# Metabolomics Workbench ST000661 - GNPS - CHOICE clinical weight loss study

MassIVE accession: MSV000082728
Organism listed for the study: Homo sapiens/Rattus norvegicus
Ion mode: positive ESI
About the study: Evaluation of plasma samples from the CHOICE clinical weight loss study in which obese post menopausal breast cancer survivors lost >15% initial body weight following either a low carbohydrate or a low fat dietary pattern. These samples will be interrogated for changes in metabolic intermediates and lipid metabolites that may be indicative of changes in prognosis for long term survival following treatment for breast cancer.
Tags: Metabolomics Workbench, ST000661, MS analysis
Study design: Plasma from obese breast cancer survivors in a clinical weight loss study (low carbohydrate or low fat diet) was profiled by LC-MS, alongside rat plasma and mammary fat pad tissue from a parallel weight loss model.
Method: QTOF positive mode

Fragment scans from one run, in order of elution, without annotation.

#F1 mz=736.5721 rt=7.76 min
strong (>30%): 439.3427 463.3420 575.5036
medium (5-30%): 263.2396 437.3282 439.3078 465.3572 491.3723 603.5267 719.5752
weak (<5%): 313.2744 436.3107 602.5226 701.5712

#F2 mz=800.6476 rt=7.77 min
strong (>30%): 503.3734 800.6445
medium (5-30%): 184.0741 599.5038 602.5850 620.5975 765.6035 782.6491 783.6125
weak (<5%): 263.2368 264.2690 501.3579 505.3891 577.5164

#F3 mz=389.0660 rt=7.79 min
strong (>30%): 116.9690 195.0364
medium (5-30%): 371.0539
weak (<5%): 134.9800 152.9893 329.0067 389.0650

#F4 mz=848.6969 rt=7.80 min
strong (>30%): 491.3743 519.4403 531.4044 533.4186 613.4818 631.4848 663.6180 813.6556 830.6801
medium (5-30%): 551.4214 575.5004 603.5307 795.6426 831.6639

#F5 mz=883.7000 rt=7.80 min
strong (>30%): 883.6995
medium (5-30%): 277.2162 589.4820 627.4619 865.6880
weak (<5%): 259.2072 351.2525 575.5029 603.4648 609.4527 759.5762 783.6135 823.6213 847.6819

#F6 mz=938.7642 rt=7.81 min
strong (>30%): 938.7651
medium (5-30%): 467.3742 491.3724 507.3697 575.5043 589.4834 591.4980 613.4819 853.7279 869.7230 920.7560
weak (<5%): 313.2747 597.4871 851.7118

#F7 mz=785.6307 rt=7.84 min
strong (>30%): 605.6057 767.6580
medium (5-30%): 264.2688 265.2726 587.5940 604.5995 613.4811 623.6140
weak (<5%): 282.2795 491.4105 503.3707 505.3900 586.5901 766.6550

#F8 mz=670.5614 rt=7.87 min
strong (>30%): 397.2944 551.5010 670.5575
medium (5-30%): 313.2732
weak (<5%): 239.2374 264.2684 339.2875 340.2925 369.2666 425.3283 622.5977 652.4597 652.5459 652.6027

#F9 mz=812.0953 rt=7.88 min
strong (>30%): 631.6237 793.6736
medium (5-30%): 184.0738 264.2689 265.2726 613.6088 628.6010 630.6160 752.5902
weak (<5%): 252.2708 529.3915 601.6010 612.6038 649.6282

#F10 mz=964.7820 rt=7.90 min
strong (>30%): 964.7778
medium (5-30%): 491.3723 493.3881 601.5178 613.4828 615.4971 617.5127 877.7277 879.7421 895.7372 946.7694
weak (<5%): 507.3674 771.6100 795.6461

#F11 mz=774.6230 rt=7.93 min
strong (>30%): 633.5809 774.6246
medium (5-30%): 184.0744 477.3569 501.3592 757.5976
weak (<5%): 313.2741 475.3409 518.3965 549.4877 575.5047 601.5171 739.5898 756.6162

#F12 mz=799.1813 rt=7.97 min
strong (>30%): 264.2686 265.2724 411.0530 577.5225 606.6568 617.5996 618.6105
medium (5-30%): 266.2771 465.3253 547.4551 617.6307 635.6252 636.6570 763.6364

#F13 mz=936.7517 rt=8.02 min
strong (>30%): 936.7457
medium (5-30%): 575.5025 577.5165 611.4647 867.7054 918.7286
weak (<5%): 467.3713 491.3724 515.3702 551.5018 587.4641 629.4765 851.7086 885.7143

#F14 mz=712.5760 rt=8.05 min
strong (>30%): 439.3423 551.5036
medium (5-30%): 439.3076 579.5335
weak (<5%): 239.2354 411.3087 413.3203 438.3319 467.3698 578.5250 677.5782 695.5772 695.6053 710.3267

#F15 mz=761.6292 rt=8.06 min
strong (>30%): 467.4100 505.3863 589.4813 761.6235
medium (5-30%): 277.2166 533.4205 561.4514 743.6185
weak (<5%): 184.0728 259.2053 477.3615 479.3740 487.3734 603.5280

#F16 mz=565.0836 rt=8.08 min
strong (>30%): 371.0551
medium (5-30%): 195.0370 310.9980 329.0080 565.0784
weak (<5%): 116.9699 161.0310 184.8593 268.9478 295.0028 353.0437

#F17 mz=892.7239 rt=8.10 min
strong (>30%): 892.7213
medium (5-30%): 547.4716 561.4503 613.4812 717.5653 841.6889
weak (<5%): 439.3416 489.3551 491.3729 577.4442 629.4772 647.4869 823.6802 857.6875

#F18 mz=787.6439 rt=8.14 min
strong (>30%): 787.6448
medium (5-30%): 184.0739 493.4252 505.3888 615.4985 769.6336
weak (<5%): 277.2162 531.3995 533.4202 559.4431 577.5167 587.4700 589.4832 687.5596

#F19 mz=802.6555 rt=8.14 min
strong (>30%): 184.0737 503.3736 505.3890 529.3882 785.6293
medium (5-30%): 575.5024 601.5197 767.6193
weak (<5%): 185.0768 263.2384 545.3869 576.5114 577.5176 784.6130

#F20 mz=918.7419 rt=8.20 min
strong (>30%): 918.7366
medium (5-30%): 573.4863 575.5007 613.4821 645.4708 743.5780 867.7064 883.6989 901.7109
weak (<5%): 577.5178 587.4659 603.4636 621.4691 627.4592

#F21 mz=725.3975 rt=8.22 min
strong (>30%): 725.4011
medium (5-30%): 340.0033 361.3075 423.3172 425.3323 426.3278 592.5336
weak (<5%): 364.2589 426.3467 437.3243 453.3703 592.5524

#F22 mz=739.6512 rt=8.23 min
strong (>30%): 439.3436 440.3473 465.3593 466.3609 578.5244
medium (5-30%): 552.5151 577.5153 606.5576
weak (<5%): 127.0788 437.3302 468.3756 577.5476 592.5347 721.5784

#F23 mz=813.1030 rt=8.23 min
strong (>30%): 264.2689 265.2730 630.6184 631.6236 632.6258
medium (5-30%): 252.2684 529.3877 530.3939 532.4073 618.6132 634.6350 648.6260 650.6331 794.6866

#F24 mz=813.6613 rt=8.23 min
strong (>30%): 813.6631
medium (5-30%): 519.4415 533.4199 613.4821 795.6501
weak (<5%): 184.0735 277.2164 531.4045 539.4468 557.4573 595.4715 615.5005 633.6329 713.5697

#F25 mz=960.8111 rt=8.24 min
strong (>30%): 491.3734 503.3736 517.3889 575.5026 599.5032
medium (5-30%): 263.2375 337.2744 529.3885 545.3844 601.5176 663.4824 783.6114 891.7075 957.7056

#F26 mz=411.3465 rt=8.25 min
strong (>30%): 411.3481
medium (5-30%): 155.1449 217.0187
weak (<5%): 57.0746 71.0532 71.0888 81.0720 85.1050 95.0899 99.0473 109.1046 155.1087 183.1772 229.1480

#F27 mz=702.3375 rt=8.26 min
strong (>30%): 684.5629
medium (5-30%): 137.1342 355.0723 383.3218
weak (<5%): 163.1622

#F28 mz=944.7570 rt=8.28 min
strong (>30%): 944.7538
medium (5-30%): 491.3731 599.5037 613.4825 629.4771 769.5967 875.7115 893.7223 909.7158
weak (<5%): 601.5186 645.4725 647.4882 779.6175 927.7298

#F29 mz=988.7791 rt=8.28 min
strong (>30%): 988.7779
medium (5-30%): 575.5021 601.5176 602.5212 603.5308 655.4908 657.5069 919.7346 937.7463
weak (<5%): 577.5162 681.5080 865.7228 877.7243 953.7401

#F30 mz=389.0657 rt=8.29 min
strong (>30%): 116.9691 195.0367
medium (5-30%): 371.0558 389.0658
weak (<5%): 114.9532 134.9793 152.9904 329.0079

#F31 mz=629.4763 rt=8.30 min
strong (>30%): 355.2847 356.2880 552.5071 629.4783
medium (5-30%): 293.2119 384.3201 524.4785
weak (<5%): 239.2366 240.2411 275.2005 327.2541 383.3168 523.4695 551.5065

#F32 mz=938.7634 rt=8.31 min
strong (>30%): 938.7609
medium (5-30%): 577.5193 869.7227 920.7427
weak (<5%): 275.2000 467.3714 491.3724 493.3873 517.3880 587.4665 613.4827 631.4944 851.7143 853.7266

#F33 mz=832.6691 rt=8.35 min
strong (>30%): 533.3837 535.3991 601.5189 652.6498 669.6586 670.6587 797.6649
medium (5-30%): 184.0733 615.5075 647.5980 650.6442 651.6464 668.6515 815.6419

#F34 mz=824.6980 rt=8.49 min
strong (>30%): 495.4405 533.4200 589.4830 824.6934
medium (5-30%): 277.2171 505.3858 517.4250 561.4513 573.4859 617.5126 771.6462 773.6625 789.6602 806.6846

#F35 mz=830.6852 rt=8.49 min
strong (>30%): 184.0739 531.4042 533.4204 613.4836 813.6603
medium (5-30%): 185.0774 277.2172 503.3747 505.3882 519.4396 548.4011 603.5329 812.6490 812.7005

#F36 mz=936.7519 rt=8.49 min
strong (>30%): 575.5042 936.7493
medium (5-30%): 467.3742 479.3744 491.3742 493.3892 503.3744 517.3893
weak (<5%): 313.2746 505.3902 529.3897 537.3786 551.5039 933.7745

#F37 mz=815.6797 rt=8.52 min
strong (>30%): 615.4974 815.6799
medium (5-30%): 184.0734 277.2159 521.4556 533.4188 559.4339 587.4650 653.6605 797.6645
weak (<5%): 561.4509 589.4814 635.6526 715.5875

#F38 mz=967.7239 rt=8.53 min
strong (>30%): 807.6104 967.7223
medium (5-30%): 795.6086 821.6249 855.6318
weak (<5%): 525.3523 527.3691 623.4999 765.5960 837.6262 841.6151 879.6327 907.7144 949.7259

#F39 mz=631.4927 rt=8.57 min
strong (>30%): 262.2539 263.2571 613.6100 631.4923
medium (5-30%): 250.2535 251.2570 280.2639 281.2669 293.2122 601.6115
weak (<5%): 264.2683 369.3951 613.4801 629.6222

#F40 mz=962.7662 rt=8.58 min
strong (>30%): 601.5184 962.7642
medium (5-30%): 339.2899 491.3723 493.3885 503.3724 505.3886 537.3781 539.3939 551.3926 553.4086 577.5181
weak (<5%): 517.3874 836.6607

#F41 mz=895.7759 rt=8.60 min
strong (>30%): 601.5193 613.4825 615.4984 877.7277
medium (5-30%): 277.2165 595.4713 771.6130 781.6320
weak (<5%): 339.2906 599.5018 603.5309 639.4960 795.6494 892.8843

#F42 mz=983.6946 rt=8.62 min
strong (>30%): 936.7629 954.7743 965.7962 983.7058
medium (5-30%): 715.5434 745.5557 811.5789 823.5766 857.5961 871.6090 918.7372 923.7100 948.7661 964.8188

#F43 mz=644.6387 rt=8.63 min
strong (>30%): 644.6329
medium (5-30%): 264.2699 278.2864 626.6260
weak (<5%): 252.2686 266.2890 282.2806 292.2985 296.2981 356.2884 371.3029 390.2696 626.4794 642.6059

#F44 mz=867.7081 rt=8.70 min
strong (>30%): 867.7067
medium (5-30%): 573.4871 587.4648 613.4832 849.6968
weak (<5%): 277.2161 557.4534 585.4530 589.4828 595.4721 611.4648 727.5873 767.6160 864.9507

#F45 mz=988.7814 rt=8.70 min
strong (>30%): 988.7814
medium (5-30%): 577.5173 601.5188 603.5338
weak (<5%): 339.2902 517.3871 519.4053 529.3890 531.4022 575.5020 576.5056 655.4919 919.7378 937.7504

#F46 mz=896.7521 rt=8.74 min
strong (>30%): 896.7433
medium (5-30%): 467.3740 551.5032 589.4826 878.7223
weak (<5%): 505.3896 601.5135 605.4781 614.4852 615.4906 616.4938 721.5994 845.7240 879.7351

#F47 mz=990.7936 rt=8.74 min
strong (>30%): 990.7958
medium (5-30%): 577.5193 605.5477 657.5081 683.5256 921.7530 939.7657
weak (<5%): 339.2912 345.2436 601.5200 603.5319 604.5411 867.7442 879.7421

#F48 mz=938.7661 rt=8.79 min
strong (>30%): 577.5188 938.7629
medium (5-30%): 467.3728 479.3733 493.3891 505.3889 539.3948 553.4095
weak (<5%): 313.2742 339.2897 513.3787 519.4036 527.3934 812.6581

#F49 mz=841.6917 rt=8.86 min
strong (>30%): 277.2164 547.4712 561.4505 613.4813 841.6905
weak (<5%): 151.1126 179.1428 351.2525 559.4329 585.4523 587.4673 615.4962 717.5653 823.6829

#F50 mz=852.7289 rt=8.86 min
strong (>30%): 523.4719 561.4508 589.4820 852.7209
medium (5-30%): 261.2220 277.2168 533.4189 545.4567 573.4875 603.5320 799.6758 801.6964 817.6904 834.7146

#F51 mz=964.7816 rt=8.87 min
strong (>30%): 493.3885 603.5332 964.7787
medium (5-30%): 339.2902 491.3728 495.4034 503.3729 505.3878 507.4046 539.3937 553.4091 577.5156 579.5320
weak (<5%): 838.6769

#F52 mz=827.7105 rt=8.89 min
strong (>30%): 827.7115
medium (5-30%): 545.4549 549.4883 571.4713 599.5035 809.7009
weak (<5%): 243.2121 261.2222 285.2430 317.2497 525.4665 543.4766 573.4880 825.0886

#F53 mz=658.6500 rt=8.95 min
strong (>30%): 658.6459
medium (5-30%): 262.2534 264.2684 290.2847 640.6359
weak (<5%): 252.2684 264.2925 282.2808 292.3023 396.4235 429.3739 430.3754 628.6453 640.5038

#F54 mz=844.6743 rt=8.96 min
strong (>30%): 549.4876 550.4882 562.4546 588.4712 615.4973 616.5002 826.6953 827.7105
medium (5-30%): 195.0365 277.2174 561.4502 564.4715 587.4648 590.4849

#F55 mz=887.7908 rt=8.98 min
strong (>30%): 576.5058 577.5182 605.4771 614.4861 631.4919 870.7254
medium (5-30%): 293.2114 575.5034 589.4822 590.4850 613.4821 787.6601 852.7123 869.7269

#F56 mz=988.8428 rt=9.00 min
strong (>30%): 575.5018 577.5176 603.5335
medium (5-30%): 313.2735 339.2904 439.3416 463.3393 485.3453 509.3472 511.3652 529.3881 555.4062 736.6091 782.6106

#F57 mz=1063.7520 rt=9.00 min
strong (>30%): 1063.7518
medium (5-30%): 195.0359
weak (<5%): 116.9697 489.3605 575.4976 577.5144 601.5115 603.5354 613.4872 615.5118 772.6594 895.7203 1045.7775

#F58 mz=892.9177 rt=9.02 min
strong (>30%): 563.5034 575.4673 615.4982 841.7278 857.7239
medium (5-30%): 261.2216 277.2166 559.4734 589.4825 599.5032 601.4816 757.6346 839.7121 874.7492

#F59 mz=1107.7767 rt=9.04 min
strong (>30%): 195.0366 1107.7739
medium (5-30%): 116.9697 1089.7725
weak (<5%): 134.9794 1073.7629

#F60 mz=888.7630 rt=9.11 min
strong (>30%): 853.7280 888.7571
medium (5-30%): 575.5010 577.5184 589.4809 591.4947 597.4866 615.4956 788.6746 870.7225 871.7310
weak (<5%): 590.4857 601.5188 632.4938

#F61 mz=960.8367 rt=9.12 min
strong (>30%): 615.4990 631.5648 643.5281 801.6620 907.7760 925.7823
medium (5-30%): 491.3737 601.5143 603.5285 613.4828 872.6502 909.7796 942.7333 943.7444

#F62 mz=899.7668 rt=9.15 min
strong (>30%): 899.7620
medium (5-30%): 605.5476 615.4965 616.4988 617.5081 881.7519
weak (<5%): 277.2158 601.5151 602.5141 603.5291 604.5365 618.5065 619.5137 882.7565

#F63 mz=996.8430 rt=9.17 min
strong (>30%): 601.5161 744.5799 836.6426 850.6609 936.7649
medium (5-30%): 603.5302 740.6127 743.5706 790.5891 804.6048 849.6583 896.7250 978.8254 993.6451

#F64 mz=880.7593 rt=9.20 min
strong (>30%): 551.5035 589.4836 880.7530
medium (5-30%): 277.2165 573.4875 827.7106 829.7273 845.7224 862.7457
weak (<5%): 261.2220 313.2752 467.3738 598.4884 811.7150

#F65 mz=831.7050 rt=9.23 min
strong (>30%): 277.2169 507.4051 533.4189 537.4872 553.5112 574.4896 575.4642 575.4925 577.5171 589.4836
medium (5-30%): 262.2253 552.5035 573.4861 813.7241

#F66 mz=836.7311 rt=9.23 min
strong (>30%): 563.4631 591.4980 819.7036 836.7255
medium (5-30%): 491.4074 521.4567 523.4684 537.4520 551.4980 577.5120 619.5258
weak (<5%): 279.2354 535.4334 549.4901

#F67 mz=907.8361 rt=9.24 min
strong (>30%): 577.5180 578.5217 590.4852 615.4969 616.5007 856.7449 872.7399
medium (5-30%): 277.2166 574.4907 589.4818 600.5059 838.7347 854.7291 889.7659

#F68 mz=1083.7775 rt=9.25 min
strong (>30%): 195.0363 1083.7798
medium (5-30%): 116.9697 1065.7703
weak (<5%): 134.9796 615.5087 616.4995 929.7693 947.7464 947.7696 1049.7769

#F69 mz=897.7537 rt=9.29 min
strong (>30%): 603.5330 615.4966 879.7419 897.7519
medium (5-30%): 277.2168 613.4822 617.5110 757.6331 797.6649
weak (<5%): 597.4866 601.5172 614.4855 616.5010 894.9020

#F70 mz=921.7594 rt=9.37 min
strong (>30%): 921.7551
medium (5-30%): 591.5330 592.5362 604.5002 615.4958 616.5003 870.7588 886.7540 903.7742
weak (<5%): 277.2155 603.5034 639.4966 665.5121 868.7437

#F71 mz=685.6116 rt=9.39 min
strong (>30%): 429.3741 685.6105
medium (5-30%): 165.0920 177.0915
weak (<5%): 131.0890 149.0965 191.1448 205.1243 233.1562 331.2657 359.2899 401.3785 411.3621 667.5192

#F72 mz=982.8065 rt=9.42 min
strong (>30%): 603.5339 982.8068
medium (5-30%): 931.7717 947.7703 964.7908
weak (<5%): 601.5210 629.5518 649.5173 663.4954 665.5146 667.5240 683.5247 929.7589 965.7830

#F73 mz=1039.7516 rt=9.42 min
strong (>30%): 195.0368 1039.7551
medium (5-30%): 116.9690
weak (<5%): 759.5178 813.6422 879.6080 879.6331 879.6708 951.7032 1004.8250 1021.7396 1021.7788 1021.8388 1036.4236

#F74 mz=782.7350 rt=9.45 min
strong (>30%): 782.7391
medium (5-30%): 184.0727 264.2683 502.4974 523.4736 551.5025 603.5370
weak (<5%): 262.2544 280.2666 339.2938 495.4221 500.4830 509.4240 780.3064

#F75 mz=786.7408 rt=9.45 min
strong (>30%): 184.0727 786.7307
medium (5-30%): 250.2543 768.6309
weak (<5%): 248.2353 268.2636 489.3981 502.4031 513.3747 575.5109 599.5076 768.5677 769.6367 784.1307

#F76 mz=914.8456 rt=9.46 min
strong (>30%): 599.5024 603.5328 615.4970 617.5126 897.7518
medium (5-30%): 277.2165 601.5174 613.4800 826.6593 879.7424 896.7364
weak (<5%): 179.1431 475.3776 491.3719

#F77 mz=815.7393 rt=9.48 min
strong (>30%): 517.4248 518.4282 519.4401 520.4432 598.4897 600.5049 798.6667
medium (5-30%): 337.2741 531.4039 574.4906 597.4832 599.5027 626.5220 780.6550

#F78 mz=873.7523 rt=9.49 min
strong (>30%): 579.5333 589.4821 617.5120 873.7511
medium (5-30%): 277.2164 577.5165 590.4853 591.4919 616.5005 855.7427
weak (<5%): 259.2056 578.5205 615.4986 749.6255

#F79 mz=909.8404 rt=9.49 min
strong (>30%): 579.5352 580.5385 589.4818 590.4859 618.5175 858.7616 874.7573 891.7821
medium (5-30%): 277.2167 574.4908 602.5219 617.5136 627.5336 856.7464

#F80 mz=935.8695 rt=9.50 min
strong (>30%): 600.5067 605.5495 606.5532 615.4976 616.5018 617.5140 618.5169 882.7616 884.7767 900.7714 917.7989
medium (5-30%): 277.2171 599.5030 602.5218

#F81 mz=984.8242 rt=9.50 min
strong (>30%): 603.5342 984.8212
medium (5-30%): 605.5482 606.5532 649.5204 651.5318 665.5164 667.5297 931.7724 933.7899 949.7823 966.8096
weak (<5%): 616.5004 669.5458

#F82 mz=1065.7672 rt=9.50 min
strong (>30%): 195.0367 1065.7712
medium (5-30%): 116.9698
weak (<5%): 134.9848 269.2252 333.2420 603.5420 605.5328 651.5237 931.7687 933.7957 1005.7549 1047.7936 1062.3953

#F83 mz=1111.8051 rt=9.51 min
strong (>30%): 195.0358 1111.8060
medium (5-30%): 1093.7960
weak (<5%): 116.9686 134.9800 1077.8075

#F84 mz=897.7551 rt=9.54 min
strong (>30%): 603.5345 613.4826 615.4984 617.5133 897.7530
medium (5-30%): 277.2168 601.5187
weak (<5%): 151.1124 259.2054 351.2535 605.5501 641.5118 773.6286 879.7432

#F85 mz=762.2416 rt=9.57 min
strong (>30%): 481.4161 491.4131
medium (5-30%): 265.2614 453.3877 467.4177 537.4844
weak (<5%): 509.4650

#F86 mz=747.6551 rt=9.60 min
strong (>30%): 467.4098 491.3767 491.4108 575.5030 729.6399
medium (5-30%): 184.0720 229.1930 398.3699 467.4445 519.4422 547.4854 575.5351 577.5126 603.5316

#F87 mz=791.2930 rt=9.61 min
strong (>30%): 491.4094 493.4250 601.5187
medium (5-30%): 263.2378 517.4251 519.4408 545.4566 547.4714 573.4868 575.5024 602.5226 773.6642
weak (<5%): 492.4124 494.4288

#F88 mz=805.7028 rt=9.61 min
strong (>30%): 805.6919
medium (5-30%): 491.4086 493.4243 601.5167 787.7716
weak (<5%): 263.2374 505.5113 519.4402 525.4503 573.4887 599.5066 605.5144 745.5944 788.6707

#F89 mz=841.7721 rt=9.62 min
strong (>30%): 519.4413 520.4443 624.5058 824.6829
medium (5-30%): 203.1802 257.2120 269.2269 287.2374 337.2741 543.4402 544.4437 574.4910 600.5078 623.5020

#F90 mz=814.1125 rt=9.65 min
strong (>30%): 467.4098 795.6402
medium (5-30%): 184.0720 295.2371 515.4054 517.4329 519.4441 519.4539 599.5246 613.4984
weak (<5%): 79.0562 599.5022 795.6726

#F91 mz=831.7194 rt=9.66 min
strong (>30%): 519.4378 599.5004 831.7135
medium (5-30%): 183.1751 245.2257 263.2374 319.2637 337.2722 517.4233 520.4076 521.4584 545.4602 601.5163 799.6765
